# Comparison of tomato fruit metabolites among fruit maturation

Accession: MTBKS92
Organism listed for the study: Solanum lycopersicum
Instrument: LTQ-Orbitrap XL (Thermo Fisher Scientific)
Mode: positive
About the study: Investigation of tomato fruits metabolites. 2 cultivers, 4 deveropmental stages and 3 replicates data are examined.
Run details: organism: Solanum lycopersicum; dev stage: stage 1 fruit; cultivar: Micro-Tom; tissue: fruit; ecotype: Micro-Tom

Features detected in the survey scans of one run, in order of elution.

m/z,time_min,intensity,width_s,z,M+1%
709.040,0.99,1.0e5,8,-,-
230.972,0.99,6.9e4,10,-,-
276.108,0.99,6.5e4,14,-,-
256.030,0.99,6.3e4,11,-,-
637.014,0.99,6.1e4,11,-,-
381.105,0.99,6.0e4,10,-,-
349.090,0.99,5.9e4,12,-,-
408.030,0.99,5.5e4,12,-,-
504.171,0.99,4.5e4,17,-,-
577.613,0.99,4.4e4,5,-,-
261.009,0.99,3.5e4,16,-,-
151.035,0.99,3.0e4,9,-,-
332.074,1.01,1.6e5,8,-,-
575.131,1.01,1.3e5,12,1,22
444.987,1.01,1.2e5,13,-,-
223.118,1.01,9.9e4,19,-,-
443.095,1.01,8.5e4,10,-,-
493.044,1.01,7.4e4,14,-,-
669.154,1.01,7.1e4,11,-,-
282.021,1.01,6.1e4,26,-,-
200.032,1.01,5.6e4,8,-,-
146.053,1.01,5.4e4,17,-,-
284.018,1.01,5.4e4,22,-,-
737.097,1.01,5.2e4,13,-,-
286.113,1.01,5.0e4,15,-,-
181.071,1.01,4.9e4,19,-,-
214.071,1.01,4.6e4,8,-,-
569.083,1.01,4.6e4,8,-,-
746.996,1.01,4.0e4,9,-,-
232.081,1.01,3.5e4,8,-,-
177.095,1.01,3.2e4,17,-,-
214.107,1.01,3.1e4,31,-,-
444.999,1.01,2.9e4,11,-,-
655.097,1.03,1.5e5,12,-,-
787.103,1.03,1.4e5,9,1,33
381.091,1.03,1.1e5,9,-,-
259.081,1.03,9.7e4,17,-,-
298.993,1.03,5.4e4,9,-,-
765.123,1.03,3.8e4,12,-,-
114.055,1.03,3.6e4,14,-,-
641.109,1.03,3.2e4,8,-,-
767.158,1.03,2.9e4,9,-,-
429.240,1.03,2.9e4,15,-,-
289.092,1.05,2.3e5,18,1,19
381.069,1.05,1.0e5,6,-,-
294.118,1.05,9.5e4,13,-,-
397.064,1.05,5.0e4,12,-,-
859.115,1.05,3.3e4,8,-,-
517.003,1.07,9.7e4,11,-,-
302.039,1.07,9.4e4,11,-,-
505.008,1.07,8.3e4,14,-,-
931.187,1.07,4.8e4,8,-,-
357.025,1.07,4.5e4,13,-,-
819.053,1.07,3.6e4,13,-,-
396.066,1.07,3.2e4,11,-,-
577.894,1.07,3.0e4,7,-,-
589.070,1.09,2.7e5,12,1,16
214.011,1.09,2.4e5,8,-,-
307.102,1.09,1.1e5,18,-,-
337.062,1.09,8.1e4,20,-,-
607.080,1.09,5.8e4,15,-,-
199.101,1.09,5.3e4,26,-,-
174.886,1.09,4.9e4,12,-,-
577.784,1.09,4.4e4,7,-,-
687.047,1.09,4.1e4,10,-,-
189.708,1.09,2.9e4,11,-,-
474.218,1.11,1.4e5,7,-,-
619.044,1.11,1.4e5,14,-,-
552.177,1.11,9.0e4,15,-,-
291.084,1.11,7.2e4,12,-,-
383.066,1.11,6.1e4,12,-,-
366.913,1.11,4.9e4,13,-,-
588.062,1.11,3.7e4,10,-,-
610.219,1.11,3.6e4,9,-,-
639.003,1.11,3.6e4,10,-,-
605.018,1.11,3.1e4,10,-,-
425.021,1.11,2.9e4,13,-,-
475.928,1.11,2.9e4,11,-,-
312.165,1.11,2.8e4,10,-,-
427.017,1.13,2.9e5,15,1,12
603.072,1.13,8.7e4,14,1,19
476.936,1.13,7.2e4,14,-,-
336.096,1.13,4.1e4,13,-,-
751.135,1.13,4.0e4,9,-,-
426.009,1.13,3.7e4,11,-,-
417.062,1.13,3.0e4,13,-,-
411.045,1.13,2.7e4,9,-,-
349.025,1.15,1.0e5,18,-,-
380.975,1.15,4.8e4,10,-,-
446.975,1.15,4.5e4,24,-,-
471.083,1.15,3.8e4,9,-,-
529.088,1.15,3.4e4,9,-,-
183.005,1.15,3.2e4,13,-,-
203.004,1.15,2.7e4,13,-,-
291.020,1.17,1.2e5,8,-,-
154.002,1.17,3.8e4,5,-,-
379.967,1.17,3.3e4,6,-,-
293.008,1.19,8.0e4,8,-,-
322.970,1.19,6.9e4,6,-,-
175.060,1.19,5.8e4,8,-,-
306.997,1.19,3.5e4,6,-,-
325.043,1.19,3.4e4,10,-,-
330.139,1.19,3.3e4,21,-,-
524.994,1.19,3.2e4,11,-,-
365.003,1.19,3.1e4,8,-,-
506.996,1.19,2.8e4,20,-,-
339.050,1.19,2.7e4,7,-,-
351.014,1.22,1.4e5,9,-,-
369.011,1.22,1.1e5,10,-,-
229.975,1.22,1.1e5,8,-,-
322.113,1.22,4.9e4,8,-,-
344.930,1.22,4.6e4,13,-,-
327.403,1.22,3.9e4,8,-,-
454.192,1.22,3.8e4,7,-,-
305.087,1.22,3.1e4,8,-,-
428.037,1.22,3.0e4,15,-,-
141.018,1.24,1.9e5,6,-,-
214.995,1.24,8.3e4,4,-,-
397.056,1.24,8.0e4,11,-,-
141.959,1.24,6.9e4,7,-,-
411.023,1.24,4.1e4,16,-,-
819.416,1.24,3.7e4,10,-,-
440.176,1.24,3.0e4,5,-,-
662.214,1.26,2.8e5,6,1,27
300.129,1.26,6.9e4,5,-,-
583.063,1.26,5.2e4,7,-,-
149.023,1.26,3.1e4,235,-,-
536.958,1.26,2.8e4,22,-,-
423.017,1.28,1.3e5,10,-,-
230.986,1.28,6.1e4,14,-,-
492.192,1.28,5.5e4,6,-,-
219.097,1.28,4.8e4,6,-,-
506.171,1.28,3.4e4,5,-,-
577.760,1.28,3.1e4,6,-,-
220.081,1.28,2.8e4,10,-,-
339.092,1.30,2.7e5,5,-,-
222.097,1.30,2.7e5,5,-,-
276.108,1.30,2.7e5,6,-,-
372.114,1.30,2.6e5,5,-,-
189.123,1.30,2.5e5,5,-,-
139.003,1.30,2.4e5,4,-,-
664.116,1.30,2.3e5,6,-,-
133.032,1.30,2.1e5,5,-,-
263.087,1.30,2.0e5,5,-,-
244.093,1.30,2.0e5,5,-,-
112.051,1.30,1.8e5,5,-,-
256.129,1.30,1.5e5,5,-,-
309.088,1.30,1.5e5,4,-,-
239.112,1.30,1.4e5,5,-,-
251.070,1.30,1.4e5,4,-,-
364.065,1.30,1.2e5,5,-,-
536.161,1.30,1.2e5,4,-,-
282.120,1.30,1.1e5,4,-,-
144.102,1.30,1.0e5,5,-,-
470.144,1.30,9.9e4,5,-,-
172.060,1.30,9.7e4,9,-,-
211.058,1.30,9.4e4,5,-,-
233.059,1.30,9.4e4,4,-,-
482.107,1.30,9.1e4,5,-,-
427.100,1.30,8.6e4,5,-,-
330.118,1.30,8.3e4,4,-,-
344.134,1.30,8.3e4,4,-,-
247.092,1.30,8.0e4,4,-,-
160.060,1.30,8.0e4,5,-,-
321.093,1.30,7.5e4,4,-,-
622.219,1.30,7.3e4,6,-,-
410.073,1.30,7.3e4,5,-,-
500.118,1.30,7.3e4,4,-,-
594.115,1.30,6.2e4,6,-,-
148.043,1.30,6.1e4,4,-,-
218.102,1.30,5.7e4,9,-,-
613.159,1.30,5.3e4,5,-,-
233.113,1.30,4.2e4,9,-,-
189.742,1.30,3.6e4,17,-,-
189.751,1.30,3.2e4,36,-,-
540.613,1.30,2.7e4,13,-,-
170.081,1.32,2.2e5,5,-,-
206.066,1.32,1.9e5,6,-,-
120.066,1.32,1.6e5,6,-,-
250.038,1.32,1.4e5,5,-,-
188.055,1.32,1.0e5,18,-,-
144.066,1.32,1.0e5,8,-,-
151.152,1.32,8.7e4,5,-,-
192.087,1.32,7.7e4,5,-,-
290.135,1.32,6.6e4,5,-,-
307.585,1.32,6.4e4,5,-,-
666.209,1.32,6.0e4,5,-,-
256.139,1.32,5.8e4,5,-,-
131.053,1.32,5.5e4,11,-,-
786.142,1.32,5.3e4,6,-,-
152.071,1.32,4.4e4,8,-,-
274.092,1.32,4.4e4,6,-,-
168.066,1.32,2.8e4,10,-,-
599.058,1.34,2.8e5,11,1,20
631.008,1.34,2.2e5,11,-,-
404.035,1.34,1.1e5,8,-,-
308.523,1.34,6.0e4,9,-,-
236.076,1.34,3.5e4,8,-,-
152.057,1.34,3.4e4,8,-,-
435.977,1.34,3.3e4,9,-,-
601.047,1.37,1.3e5,7,1,16
807.062,1.37,9.1e4,9,1,26
393.983,1.37,6.4e4,10,-,-
436.985,1.37,6.3e4,12,-,-
650.215,1.37,4.1e4,8,-,-
442.976,1.37,4.0e4,9,-,-
429.025,1.37,3.9e4,9,-,-
630.000,1.37,3.7e4,8,-,-
621.053,1.37,3.5e4,9,-,-
154.050,1.37,3.0e4,9,-,-
446.052,1.37,3.0e4,11,-,-
245.077,1.39,2.3e5,7,-,-
113.035,1.39,2.0e5,5,-,-
314.145,1.39,1.3e5,8,-,-
631.198,1.39,9.0e4,8,1,33
423.008,1.39,7.9e4,12,-,-
212.008,1.39,7.9e4,9,-,-
437.104,1.39,7.5e4,5,-,-
270.155,1.39,7.3e4,8,-,-
327.399,1.39,4.7e4,11,-,-
234.097,1.39,2.8e4,18,-,-
335.074,1.39,2.7e4,7,-,-
105.055,1.41,1.7e5,5,-,-
267.107,1.41,1.5e5,7,-,-
241.155,1.41,1.4e5,28,-,-
305.063,1.41,1.4e5,5,-,-
225.043,1.41,9.3e4,7,-,-
402.161,1.41,5.2e4,9,-,-
193.082,1.41,4.9e4,7,-,-
584.218,1.41,4.2e4,5,-,-
236.999,1.41,3.8e4,17,-,-
158.045,1.44,2.1e5,10,-,-
398.202,1.44,2.1e5,5,1,16
221.092,1.44,2.0e5,8,-,-
287.980,1.44,1.6e5,17,-,-
262.998,1.44,6.3e4,27,-,-
570.075,1.44,5.6e4,6,-,-
540.114,1.44,4.9e4,9,-,-
603.071,1.44,4.8e4,9,-,-
460.973,1.44,4.0e4,8,-,-
422.002,1.44,3.9e4,5,-,-
175.087,1.44,3.5e4,5,-,-
569.067,1.44,3.3e4,9,-,-
577.796,1.44,3.1e4,38,-,-
406.244,1.44,2.8e4,21,-,-
307.150,1.46,2.6e5,5,-,-
448.181,1.46,2.2e5,8,1,18
474.218,1.46,1.6e5,16,-,-
232.082,1.46,1.3e5,6,-,-
214.071,1.46,1.3e5,9,-,-
322.107,1.46,8.9e4,10,-,-
408.186,1.46,8.3e4,14,-,-
214.011,1.46,7.9e4,9,-,-
363.176,1.46,7.4e4,6,-,-
133.099,1.46,7.3e4,15,-,-
200.055,1.46,6.1e4,6,-,-
294.155,1.46,5.9e4,16,-,-
220.082,1.46,5.7e4,7,-,-
376.233,1.46,4.9e4,18,-,-
522.379,1.46,4.8e4,13,-,-
406.116,1.46,3.8e4,5,-,-
577.844,1.46,3.8e4,18,-,-
538.125,1.46,3.6e4,9,-,-
189.732,1.46,3.4e4,39,-,-
268.946,1.46,3.3e4,10,-,-
566.208,1.46,3.3e4,5,-,-
432.259,1.46,3.2e4,16,-,-
189.719,1.46,3.0e4,28,-,-
436.254,1.46,2.9e4,15,-,-
357.129,1.48,1.7e5,6,-,-
590.093,1.48,6.9e4,9,-,-
395.145,1.48,6.9e4,6,-,-
478.192,1.48,6.8e4,9,-,-
312.165,1.48,5.7e4,15,-,-
620.055,1.48,5.5e4,9,-,-
345.166,1.48,4.8e4,5,-,-
428.213,1.48,4.0e4,11,-,-
380.228,1.48,3.3e4,20,-,-
378.047,1.48,3.2e4,12,-,-
420.259,1.48,3.0e4,57,-,-
476.285,1.48,2.8e4,18,-,-
524.197,1.50,2.8e5,9,1,22
363.155,1.50,2.5e5,6,1,19
147.044,1.50,1.6e5,7,-,-
428.027,1.50,1.1e5,7,-,-
413.155,1.50,1.1e5,6,-,-
609.102,1.50,1.0e5,6,-,-
458.166,1.50,1.0e5,7,-,-
771.167,1.50,8.0e4,6,-,-
492.208,1.50,6.5e4,7,-,-
588.105,1.50,6.5e4,6,-,-
199.004,1.50,6.3e4,17,-,-
362.086,1.50,6.2e4,7,-,-
616.224,1.50,6.1e4,9,-,-
604.082,1.50,5.7e4,7,-,-
319.150,1.50,5.7e4,11,-,-
392.228,1.50,4.9e4,22,-,-
362.144,1.50,4.5e4,7,-,-
812.272,1.50,4.2e4,7,-,-
139.050,1.50,3.5e4,5,-,-
418.072,1.50,3.2e4,6,-,-
608.093,1.50,3.1e4,5,-,-
577.808,1.50,3.0e4,13,-,-
450.270,1.50,2.9e4,16,-,-
438.270,1.50,2.8e4,16,-,-
448.254,1.50,2.7e4,21,-,-
176.092,1.52,2.4e5,10,1,11
123.044,1.52,1.9e5,9,-,-
369.129,1.52,1.1e5,6,-,-
119.049,1.52,1.1e5,7,-,-
506.187,1.52,8.0e4,6,-,-
307.186,1.52,7.1e4,9,-,-
357.166,1.52,7.1e4,5,-,-
132.093,1.52,6.9e4,12,-,-
868.272,1.52,5.4e4,7,1,41
462.197,1.52,4.3e4,9,-,-
578.244,1.52,4.1e4,6,-,-
132.090,1.52,3.7e4,9,-,-
442.228,1.52,3.1e4,20,-,-
577.822,1.52,2.8e4,16,-,-
371.145,1.52,2.8e4,6,-,-
475.192,1.54,1.7e5,7,1,23
170.045,1.54,2.7e4,15,-,-
182.084,1.56,1.7e5,10,-,-
328.125,1.56,1.5e5,7,-,-
434.202,1.56,1.3e5,14,1,17
132.108,1.56,7.8e4,6,-,-
313.176,1.56,7.1e4,11,-,-
166.072,1.56,6.0e4,9,-,-
456.207,1.56,5.0e4,9,-,-
818.293,1.56,3.5e4,6,-,-
577.996,1.56,2.7e4,31,-,-
276.108,1.58,1.9e5,7,-,-
136.062,1.58,1.8e5,8,-,-
425.213,1.58,9.0e4,6,-,-
132.112,1.58,7.2e4,14,-,-
269.101,1.58,5.0e4,8,-,-
332.074,1.58,4.5e4,6,-,-
378.081,1.58,4.4e4,6,-,-
263.196,1.58,3.9e4,11,-,-
578.024,1.58,3.8e4,9,-,-
278.087,1.58,3.7e4,9,-,-
566.244,1.58,3.7e4,12,-,-
217.155,1.58,3.5e4,6,-,-
378.047,1.58,3.1e4,9,-,-
470.153,1.58,3.1e4,6,-,-
418.243,1.58,3.0e4,21,-,-
214.107,1.58,2.8e4,32,-,-
132.104,1.60,2.3e5,16,-,-
431.202,1.60,7.6e4,8,-,-
397.056,1.60,4.6e4,37,-,-
664.230,1.60,3.9e4,8,-,-
577.897,1.60,2.8e4,11,-,-
343.186,1.60,2.8e4,8,-,-
390.212,1.62,1.4e5,9,1,27
414.176,1.62,5.7e4,9,-,-
327.385,1.62,4.0e4,17,-,-
704.225,1.64,6.8e4,14,1,40
191.103,1.64,6.1e4,8,-,-
321.166,1.64,4.4e4,9,-,-
187.155,1.66,5.0e4,6,-,-
327.155,1.66,5.0e4,9,-,-
368.155,1.66,3.1e4,10,-,-
190.071,1.69,2.7e5,10,1,7
172.060,1.69,5.4e4,10,-,-
154.050,1.69,5.1e4,10,-,-
186.076,1.69,4.6e4,14,-,-
426.009,1.69,4.3e4,30,-,-
290.123,1.69,3.2e4,9,-,-
256.049,1.69,3.0e4,12,-,-
229.155,1.71,1.6e5,12,1,9
233.113,1.71,7.5e4,12,-,-
149.081,1.74,5.0e4,13,-,-
311.134,1.74,4.7e4,13,-,-
235.185,1.74,3.1e4,19,-,-
356.156,1.74,3.1e4,9,-,-
328.160,1.77,1.3e5,13,1,14
267.097,1.77,8.6e4,10,-,-
291.084,1.77,8.2e4,13,-,-
429.223,1.77,7.8e4,8,-,-
298.186,1.77,4.1e4,10,-,-
242.982,1.77,3.7e4,45,-,-
322.055,1.77,3.2e4,10,-,-
333.118,1.77,3.2e4,10,-,-
336.122,1.80,1.7e5,10,1,12
680.225,1.80,4.1e4,10,-,-
322.107,1.82,7.9e4,12,-,-
284.134,1.82,5.0e4,14,-,-
383.145,1.85,7.8e4,12,-,-
614.229,1.88,1.4e5,14,1,27
234.097,1.88,4.1e4,16,-,-
380.155,1.91,4.6e4,14,-,-
282.155,1.91,3.3e4,31,-,-
362.217,1.91,3.2e4,75,-,-
322.150,1.94,9.2e4,14,1,10
315.048,1.94,4.6e4,14,-,-
182.129,1.94,3.6e4,14,-,-
364.233,1.94,3.1e4,48,-,-
240.134,1.94,3.1e4,9,-,-
229.975,1.94,2.8e4,47,-,-
